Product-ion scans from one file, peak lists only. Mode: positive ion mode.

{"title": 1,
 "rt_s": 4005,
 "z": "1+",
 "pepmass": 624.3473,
 "mz": [255.209, 256.213, 273.220, 274.223, 412.291, 430.301, 448.313, 449.251, 450.255, 624.343],
 "intensity": [723, 1000, 397, 559, 276, 292, 219, 292, 968, 258]}

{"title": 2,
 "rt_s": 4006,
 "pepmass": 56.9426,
 "mz": [55.935, 55.970, 56.050, 56.353, 56.942, 56.965, 56.993],
 "intensity": [1000, 9, 247, 39, 394, 117, 6]}

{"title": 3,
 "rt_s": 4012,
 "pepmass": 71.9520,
 "mz": [41.028, 42.034, 43.043, 44.050, 44.587, 55.935, 56.050, 56.375, 57.057, 71.952],
 "intensity": [53, 84, 168, 1000, 33, 191, 420, 24, 77, 945]}

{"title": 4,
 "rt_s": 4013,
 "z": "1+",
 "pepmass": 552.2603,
 "mz": [86.097, 104.107, 162.947, 296.052, 403.155, 450.231, 465.192, 506.253, 521.216, 552.260],
 "intensity": [39, 1000, 48, 34, 53, 73, 64, 115, 40, 311]}

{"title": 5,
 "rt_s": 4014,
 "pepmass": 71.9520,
 "mz": [42.034, 44.014, 44.050, 55.053, 55.934, 55.957, 56.050, 58.065, 70.066, 71.951],
 "intensity": [1000, 214, 614, 219, 180, 140, 392, 192, 150, 378]}

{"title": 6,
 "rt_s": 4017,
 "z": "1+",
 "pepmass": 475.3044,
 "mz": [44.050, 191.103, 223.074, 289.176, 290.180, 307.186, 308.189, 337.419, 393.282, 475.302],
 "intensity": [40, 71, 29, 726, 52, 900, 38, 44, 34, 1000]}

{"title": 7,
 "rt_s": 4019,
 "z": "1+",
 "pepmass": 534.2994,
 "mz": [104.106, 105.111, 148.115, 184.072, 193.157, 475.231, 476.216, 490.294, 505.703, 534.296],
 "intensity": [125, 95, 1000, 106, 88, 128, 83, 84, 82, 104]}

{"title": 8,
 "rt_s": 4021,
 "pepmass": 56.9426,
 "mz": [41.026, 41.039, 56.942],
 "intensity": [155, 236, 1000]}

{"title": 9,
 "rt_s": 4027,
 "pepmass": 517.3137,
 "mz": [86.095, 95.085, 104.107, 184.072, 237.145, 303.154, 304.155, 485.284, 499.298, 517.312],
 "intensity": [46, 40, 68, 1000, 133, 380, 51, 35, 30, 403]}

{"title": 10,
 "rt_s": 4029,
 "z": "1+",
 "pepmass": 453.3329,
 "mz": [61.040, 71.086, 97.102, 104.107, 161.133, 201.161, 275.196, 307.185, 357.278, 435.200],
 "intensity": [856, 60, 81, 179, 79, 67, 47, 98, 1000, 52]}

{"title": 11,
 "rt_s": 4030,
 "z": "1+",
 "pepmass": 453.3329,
 "mz": [61.041, 71.087, 104.106, 105.109, 159.114, 175.146, 201.162, 247.169, 357.277, 358.276],
 "intensity": [693, 87, 112, 102, 88, 96, 107, 175, 1000, 150]}

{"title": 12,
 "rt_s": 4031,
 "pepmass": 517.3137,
 "mz": [99.079, 184.072, 237.143, 273.135, 303.155, 304.156, 349.196, 440.966, 499.303, 517.315],
 "intensity": [65, 1000, 122, 51, 239, 60, 45, 45, 52, 668]}

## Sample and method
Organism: Homo sapiens
Mass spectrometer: 6545 Q-TOF LC/MS
Data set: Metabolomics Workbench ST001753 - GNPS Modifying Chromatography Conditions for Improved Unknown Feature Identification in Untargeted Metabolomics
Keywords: GNPS
